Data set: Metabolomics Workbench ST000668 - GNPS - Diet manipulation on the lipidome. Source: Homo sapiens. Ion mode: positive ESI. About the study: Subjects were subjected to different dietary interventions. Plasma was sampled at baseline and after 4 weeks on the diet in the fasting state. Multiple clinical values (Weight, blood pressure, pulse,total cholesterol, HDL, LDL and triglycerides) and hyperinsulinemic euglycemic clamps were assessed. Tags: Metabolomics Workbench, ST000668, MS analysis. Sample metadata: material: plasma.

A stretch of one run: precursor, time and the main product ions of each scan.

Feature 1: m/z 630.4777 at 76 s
1. 630.4769 1000
2. 564.3618 234
3. 564.3010 183
4. 519.4038 192
5. 519.3265 266
6. 513.3474 390
7. 513.2901 119
8. 501.2910 605
9. 481.1956 758
10. 465.2194 684
11. 459.2781 230
12. 442.3483 111
13. 442.2583 185
14. 413.1919 189
15. 405.2075 113
16. 405.1688 310
17. 398.3231 302
18. 398.2012 248
19. 397.1982 559
20. 299.2549 82
21. 279.2253 68
22. 279.1194 147
23. 272.2601 80
24. 263.1230 108
25. 184.0671 67
26. 177.1096 93
27. 133.0855 291
28. 133.0660 234

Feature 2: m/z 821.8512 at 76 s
1. 804.8560 102
2. 804.8132 684
3. 630.4712 1000
4. 564.2783 145
5. 520.3516 78
6. 519.4029 144
7. 519.3305 147
8. 513.3472 117
9. 501.3843 195
10. 501.3398 120
11. 501.2943 383
12. 486.9128 78
13. 483.3784 96
14. 481.1937 374
15. 478.3967 107
16. 465.2242 464
17. 459.2794 130
18. 442.2533 99
19. 405.1635 160
20. 399.3356 107
21. 398.3262 94
22. 398.2021 308
23. 397.1985 380
24. 394.9036 160
25. 323.2708 94
26. 263.1265 133
27. 172.9746 97
28. 133.0833 77

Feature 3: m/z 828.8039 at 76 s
1. 828.8017 1000
2. 821.5988 274
3. 811.8187 92
4. 804.8239 796
5. 716.8384 78
6. 630.4703 719
7. 520.3381 75
8. 519.3267 140
9. 513.3534 105
10. 501.2926 218
11. 486.9046 69
12. 481.1966 378
13. 465.2220 336
14. 459.2778 145
15. 442.2572 100
16. 413.1934 124
17. 405.1635 141
18. 403.3558 88
19. 398.3258 134
20. 398.2083 99
21. 397.2024 281
22. 394.9130 87
23. 392.9095 115
24. 284.9408 121
25. 282.9437 109
26. 263.1242 80
27. 177.1087 94
28. 172.9786 104

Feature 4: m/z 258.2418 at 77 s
1. 258.2411 1000
2. 249.1238 94
3. 240.2498 93
4. 240.2296 278
5. 230.2479 802
6. 212.2328 44
7. 133.0634 138
8. 72.0463 161
9. 71.0902 50
10. 57.0731 268

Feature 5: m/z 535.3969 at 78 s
1. 535.3915 841
2. 530.4362 198
3. 530.3759 119
4. 530.3385 376
5. 526.3386 431
6. 526.2900 1000
7. 513.4150 188
8. 508.2838 206
9. 488.3525 114
10. 488.3000 727
11. 467.2787 134
12. 425.2309 106
13. 415.2081 80
14. 385.2705 597
15. 371.1963 560
16. 339.2519 216
17. 317.2677 308
18. 309.1645 158
19. 299.2546 403
20. 281.2454 234
21. 273.2624 95
22. 263.2381 136
23. 258.2407 184
24. 249.1095 666
25. 245.2296 81
26. 231.1024 175
27. 230.2465 81
28. 177.1229 80

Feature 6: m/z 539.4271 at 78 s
1. 535.3932 965
2. 530.4412 138
3. 530.3364 309
4. 526.4241 57
5. 526.3507 240
6. 526.2899 1000
7. 521.4092 170
8. 513.4064 62
9. 508.2791 102
10. 504.4073 90
11. 488.3028 333
12. 471.2656 75
13. 425.2209 81
14. 385.2711 430
15. 383.1946 49
16. 371.1989 367
17. 339.2501 365
18. 317.2685 147
19. 309.1715 97
20. 299.2567 230
21. 291.1638 147
22. 281.2461 217
23. 279.2379 50
24. 263.2339 89
25. 258.2405 106
26. 249.1106 383
27. 231.0997 147
28. 230.2481 108

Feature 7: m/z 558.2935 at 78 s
1. 558.2919 508
2. 542.4219 43
3. 542.3182 1000
4. 499.2169 98
5. 483.2447 538
6. 337.2721 52

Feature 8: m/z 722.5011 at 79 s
1. 722.5020 593
2. 705.4754 54
3. 590.4207 176
4. 590.3170 339
5. 586.4463 280
6. 586.2814 31
7. 573.3936 50
8. 569.4193 43
9. 566.3177 1000
10. 558.4216 31
11. 558.2922 374
12. 542.4264 38
13. 542.3170 489
14. 531.2467 218
15. 507.2450 493
16. 499.2180 141
17. 483.2459 240
18. 465.2229 30
19. 415.2496 55
20. 335.2668 32
21. 291.2297 48
22. 133.0875 44

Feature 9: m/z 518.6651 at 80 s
1. 491.3713 145
2. 491.3236 285
3. 424.3423 1000
4. 422.9835 39
5. 184.0748 142

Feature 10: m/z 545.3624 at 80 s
1. 527.3311 185
2. 520.3395 624
3. 502.3274 135
4. 185.0757 120
5. 184.0730 1000
6. 124.9995 46
7. 104.1070 73

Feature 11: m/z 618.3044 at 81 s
1. 618.3070 756
2. 582.2922 1000
3. 572.3321 166
4. 572.1791 153
5. 558.2859 143
6. 545.3410 722
7. 527.3287 60
8. 523.2200 228
9. 502.2606 45
10. 337.2040 41
11. 184.0729 50

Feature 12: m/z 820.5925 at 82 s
1. 820.5960 1000
2. 635.3877 101
3. 618.3059 558
4. 582.2919 336
5. 572.3350 51
6. 572.1800 62
7. 558.2861 92
8. 545.3431 225
9. 542.3199 40
10. 527.3301 18
11. 523.2216 76
12. 502.2596 42
13. 499.2109 24
14. 473.1951 21
15. 337.2040 25
16. 177.1100 19
17. 133.0851 43

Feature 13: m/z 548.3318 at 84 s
1. 548.3321 154
2. 544.3352 1000
3. 526.3259 92
4. 184.0719 310

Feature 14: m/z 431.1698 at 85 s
1. 431.1716 1000
2. 413.3004 12
3. 389.3068 14
4. 389.2703 31
5. 375.1105 141
6. 347.2610 19
7. 347.2201 15
8. 335.1767 46
9. 329.2174 19
10. 319.0450 62
11. 305.2152 55
12. 297.1247 7
13. 279.1123 36
14. 271.2032 31
15. 243.0165 57
16. 241.1941 16
17. 241.0594 11
18. 223.0503 109
19. 215.1412 30
20. 179.0461 15
21. 159.0799 15
22. 149.0420 9
23. 149.0322 12
24. 147.1154 45
25. 147.0189 16
26. 141.0676 9
27. 59.0637 15
28. 57.0718 12

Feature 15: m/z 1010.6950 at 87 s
1. 1010.6951 326
2. 732.5419 623
3. 547.3288 78
4. 542.3181 1000
5. 483.2435 42

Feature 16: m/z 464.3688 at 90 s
1. 447.3382 958
2. 447.1614 473
3. 401.3361 149
4. 349.2677 139
5. 223.1660 1000
6. 205.1613 303
7. 187.1516 136
8. 163.1670 63
9. 163.1465 286
10. 161.1335 32
11. 153.0911 62
12. 149.0933 30
13. 135.0762 347
14. 133.0988 143
15. 131.0885 57
16. 131.0825 165
17. 123.1167 55
18. 121.0993 82
19. 55.0594 37

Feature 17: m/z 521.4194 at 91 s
1. 518.3201 46
2. 503.3288 138
3. 502.3261 192
4. 337.2718 32
5. 185.0757 105
6. 184.0722 1000
7. 124.9984 41
8. 104.1064 75

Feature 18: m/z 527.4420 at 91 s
1. 527.4408 40
2. 521.3417 1000
3. 520.3374 413
4. 503.3308 86
5. 502.3255 48
6. 185.0748 49
7. 184.0724 261
8. 59.0621 32

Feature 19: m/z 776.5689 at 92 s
1. 776.5701 361
2. 688.5174 1000
3. 644.4899 353
4. 600.4683 50
5. 591.3557 41
6. 503.3041 185
7. 459.2791 40
8. 177.1103 50
9. 133.0844 68

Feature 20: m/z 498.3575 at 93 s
1. 489.3514 284
2. 489.2224 49
3. 481.3840 68
4. 480.3326 175
5. 463.3773 62
6. 445.3648 47
7. 417.3714 57
8. 186.0769 369
9. 185.0752 467
10. 184.0724 1000
11. 124.9990 62

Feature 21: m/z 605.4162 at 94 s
1. 605.4205 463
2. 561.4049 1000
3. 498.3434 137

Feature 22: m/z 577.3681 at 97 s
1. 577.3679 1000
2. 568.3333 358
3. 509.2607 146

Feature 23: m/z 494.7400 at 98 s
1. 468.3844 1000
2. 451.3626 257
3. 400.3392 411
4. 283.1739 990
5. 239.1470 33
6. 177.1110 125
7. 133.0858 83

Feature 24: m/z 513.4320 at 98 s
1. 496.3900 82
2. 496.3364 243
3. 495.3878 128
4. 478.3252 74
5. 328.2036 257
6. 327.2002 1000
7. 283.1750 33
8. 239.1477 39
9. 184.0730 58
10. 177.1105 110
11. 134.0885 38
12. 133.0850 221
13. 89.0601 48

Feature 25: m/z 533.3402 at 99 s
1. 533.3407 352
2. 517.3675 1000
3. 513.4175 413
4. 512.4124 395
5. 496.3896 39
6. 496.3391 98
7. 495.3860 56
8. 328.2034 97
9. 327.2003 227

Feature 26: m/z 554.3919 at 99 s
1. 554.3884 100
2. 534.3446 57
3. 534.2928 542
4. 533.3418 131
5. 517.3682 205
6. 513.4148 87
7. 512.4125 85
8. 496.3377 1000
9. 478.3261 57
10. 475.2195 106
11. 327.2012 32
12. 184.0721 173

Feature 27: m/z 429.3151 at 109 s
1. 429.3181 1000
2. 380.3361 91
3. 380.2570 8
4. 363.3091 228
5. 338.2079 10
6. 195.1219 185
7. 177.1113 9

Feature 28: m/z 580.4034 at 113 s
1. 580.4051 139
2. 522.3542 1000
3. 504.3434 56
4. 184.0725 120

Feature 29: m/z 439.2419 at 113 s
1. 439.2445 104
2. 426.3561 1000
3. 409.3297 46
4. 379.2512 83
5. 379.2118 42
6. 337.2036 344
7. 319.1922 90
8. 135.0794 45

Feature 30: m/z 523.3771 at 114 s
1. 505.3454 169
2. 504.3419 173
3. 339.2876 34
4. 185.0753 112
5. 184.0730 1000
6. 124.9992 41
7. 104.1074 91

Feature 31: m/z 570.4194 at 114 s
1. 560.3091 170
2. 553.4296 113
3. 544.3359 540
4. 532.3354 51
5. 523.3567 67
6. 485.2631 224
7. 371.2272 1000
8. 327.2004 39
9. 221.1373 35
10. 177.1114 141
11. 133.0855 258
12. 89.0606 95

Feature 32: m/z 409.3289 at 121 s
1. 409.3243 1000
2. 209.0835 50
3. 193.1250 48
4. 191.1160 48
5. 177.0883 84
6. 167.0332 104
7. 165.0886 44
8. 151.0713 14
9. 150.0297 70
10. 149.0253 203
11. 139.0724 41
12. 128.9494 13
13. 71.0988 39
14. 57.0752 96

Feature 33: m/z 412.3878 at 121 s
1. 412.3864 291
2. 409.3304 666
3. 409.2292 62
4. 409.1634 41
5. 392.2745 30
6. 293.2059 35
7. 195.1219 45
8. 177.0911 41
9. 151.0742 54
10. 150.0279 44
11. 149.0216 58
12. 59.0623 1000

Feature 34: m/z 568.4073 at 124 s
1. 548.3635 144
2. 548.3030 249
3. 532.3351 73
4. 531.2723 1000
5. 510.3538 196
6. 489.2321 30
7. 411.1766 54
8. 397.1997 101
9. 307.1172 42
10. 263.1268 134
11. 184.0718 61
12. 133.0638 58
13. 119.0854 130

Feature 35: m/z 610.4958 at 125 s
1. 593.4704 43
2. 589.3234 1000
3. 576.3267 349
4. 575.4612 49
5. 570.4589 83
6. 531.2708 261
7. 397.1980 31

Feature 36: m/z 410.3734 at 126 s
1. 410.3702 84
2. 374.3012 1000
3. 352.3205 823
4. 335.2945 683
5. 317.2813 107
6. 317.2462 40
7. 307.2990 66
8. 209.1899 33
9. 193.1948 42
10. 161.1354 67
11. 145.1043 68
12. 131.0822 39
13. 59.0628 668

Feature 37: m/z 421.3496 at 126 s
1. 410.3858 49
2. 410.3651 66
3. 374.3015 1000
4. 352.3174 890
5. 335.2919 612
6. 317.2894 58
7. 239.1454 38
8. 173.1311 43
9. 149.1322 40
10. 133.0835 56
11. 89.0612 50

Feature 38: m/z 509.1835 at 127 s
1. 509.1828 38
2. 506.2391 93
3. 489.2143 615
4. 437.1468 37
5. 433.1524 658
6. 377.0903 1000
7. 335.1754 61
8. 321.0282 514
9. 279.1138 42
10. 271.2051 44
11. 241.0617 44
12. 223.0515 61
13. 175.0152 36
14. 165.0295 65
15. 147.0195 107

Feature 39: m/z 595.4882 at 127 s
1. 577.4781 59
2. 559.4753 42
3. 547.4354 76
4. 547.3564 172
5. 547.2673 706
6. 531.3832 469
7. 531.2709 946
8. 531.1649 74
9. 511.3571 1000
10. 511.2016 99
11. 510.3568 59
12. 493.3430 104
13. 455.1348 64
14. 433.1521 32
15. 411.1846 49
16. 397.2003 55
17. 307.1163 34
18. 184.0721 46

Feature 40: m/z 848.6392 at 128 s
1. 845.9227 37
2. 831.6070 45
3. 635.3820 348
4. 595.4923 100
5. 595.4271 300
6. 595.3777 151
7. 577.4810 172
8. 560.4718 121
9. 559.4714 79
10. 547.4331 36
11. 547.3566 324
12. 547.2673 630
13. 531.3832 508
14. 531.2714 1000
15. 531.1650 59
16. 511.3558 888
17. 511.1939 127
18. 510.3503 44
19. 493.3463 127
20. 455.1333 54
21. 411.1772 42
22. 405.3715 48
23. 397.1974 78
24. 184.0713 80
25. 177.1100 103
26. 133.0851 189

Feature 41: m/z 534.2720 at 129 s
1. 534.2724 574
2. 526.4286 905
3. 509.4054 90
4. 509.1823 139
5. 508.3733 122
6. 491.2194 33
7. 489.2131 66
8. 478.2097 33
9. 453.1193 40
10. 443.3325 345
11. 438.3779 54
12. 435.1550 31
13. 433.1523 1000
14. 421.3496 31
15. 379.0955 34
16. 377.0895 154
17. 327.2000 413
18. 321.0281 56
19. 244.9953 34
20. 177.1118 34
21. 133.0851 32

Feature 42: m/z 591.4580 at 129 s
1. 591.4557 181
2. 534.3400 101
3. 534.2712 513
4. 526.4285 459
5. 509.3979 48
6. 509.1818 84
7. 508.3719 69
8. 489.2158 47
9. 475.2690 46
10. 443.3311 141
11. 438.3734 35
12. 433.1518 1000
13. 377.0898 177
14. 327.2020 127
15. 321.0285 72
16. 271.2007 30
17. 244.9965 55
18. 59.0630 62

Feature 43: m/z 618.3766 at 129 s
1. 618.3754 1000
2. 591.4580 179
3. 591.3344 249
4. 534.3423 45
5. 534.2731 206
6. 532.2740 32
7. 531.2711 22
8. 526.4280 226
9. 509.4057 23
10. 509.1785 39
11. 508.3719 23
12. 493.2106 21
13. 489.2191 18
14. 478.2090 21
15. 475.2700 21
16. 443.3300 79
17. 433.1517 464
18. 377.0882 61
19. 339.2531 18
20. 327.1996 52
21. 321.0305 19
22. 244.9952 21
23. 88.1128 450

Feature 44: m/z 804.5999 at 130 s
1. 804.6003 772
2. 760.5744 1000
3. 672.5220 145
4. 618.3770 37
5. 591.3553 75
6. 547.3316 150
7. 177.1104 31
8. 133.0854 36

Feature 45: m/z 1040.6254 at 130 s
1. 1040.6161 152
2. 804.5983 285
3. 760.5735 144
4. 510.3531 1000

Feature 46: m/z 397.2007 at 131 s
1. 394.3517 212
2. 377.3236 480
3. 352.3204 36
4. 195.1217 1000
5. 177.1113 52
6. 151.0963 40
7. 133.0857 61
8. 119.0856 99

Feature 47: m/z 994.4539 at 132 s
1. 994.4495 78
2. 632.3904 189
3. 553.2537 1000
4. 506.2416 85
5. 489.2148 227
6. 433.1510 84
7. 377.0887 31

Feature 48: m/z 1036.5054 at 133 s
1. 1036.5055 325
2. 994.4504 76
3. 632.3894 72
4. 553.2542 379
5. 548.2980 488
6. 547.2670 32
7. 531.2726 1000
8. 506.2415 73
9. 489.2132 188
10. 433.1523 72
11. 397.1982 51
12. 119.0851 40

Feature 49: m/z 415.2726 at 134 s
1. 399.3049 1000
2. 331.2127 129
3. 313.2030 125

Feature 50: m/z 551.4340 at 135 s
1. 548.2965 122
2. 534.2823 54
3. 531.2710 1000
4. 510.3547 34
5. 411.1778 47
6. 397.1999 86
7. 263.1262 137
8. 133.0639 74
9. 119.0854 198

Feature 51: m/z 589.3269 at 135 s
1. 589.3238 1000
2. 576.3276 292
3. 548.2960 11
4. 534.2824 10
5. 531.2717 293
6. 411.1772 18
7. 397.1993 36
8. 307.1161 10
9. 263.1266 39
10. 133.0647 10
11. 119.0849 17
12. 59.0629 182
